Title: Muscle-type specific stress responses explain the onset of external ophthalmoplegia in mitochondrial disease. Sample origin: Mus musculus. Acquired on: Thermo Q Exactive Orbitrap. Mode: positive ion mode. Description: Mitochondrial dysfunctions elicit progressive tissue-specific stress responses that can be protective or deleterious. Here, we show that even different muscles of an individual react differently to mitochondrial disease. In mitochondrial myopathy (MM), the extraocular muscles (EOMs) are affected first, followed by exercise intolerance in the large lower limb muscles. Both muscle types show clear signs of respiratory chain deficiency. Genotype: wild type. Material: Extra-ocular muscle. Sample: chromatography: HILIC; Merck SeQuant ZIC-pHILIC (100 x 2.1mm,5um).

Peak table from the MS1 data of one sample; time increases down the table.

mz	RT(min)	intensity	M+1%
221.055	4.24	1.8e5	-
304.150	4.24	1.2e5	-
140.082	4.26	1.0e6	-
119.090	4.26	8.8e5	-
128.107	4.26	6.7e5	-
168.066	4.26	6.5e5	-
86.060	4.26	4.7e5	-
123.060	4.26	4.1e5	-
168.102	4.26	4.1e5	-
200.128	4.26	4.0e5	-
192.069	4.26	3.8e5	-
128.071	4.26	3.3e5	-
185.117	4.26	2.1e5	-
73.040	4.26	2.0e5	-
170.092	4.26	2.0e5	-
277.176	4.26	1.9e5	-
216.123	4.26	1.8e5	-
290.160	4.26	1.6e5	-
188.092	4.26	1.6e5	-
117.091	4.26	1.5e5	-
141.091	4.26	1.5e5	-
123.092	4.26	1.5e5	-
164.082	4.26	1.5e5	-
137.071	4.26	1.4e5	-
182.118	4.26	1.4e5	-
82.065	4.26	1.4e5	-
161.092	4.26	1.3e5	-
149.081	4.26	1.2e5	-
96.044	4.26	1.2e5	-
59.061	4.28	1.6e6	-
106.086	4.28	1.3e6	-
130.159	4.28	1.3e6	12
139.075	4.28	1.1e6	-
194.117	4.28	5.6e5	-
170.081	4.28	4.3e5	-
210.135	4.28	4.3e5	-
187.108	4.28	4.1e5	-
123.061	4.28	3.5e5	-
172.133	4.28	2.5e5	-
272.185	4.28	2.5e5	-
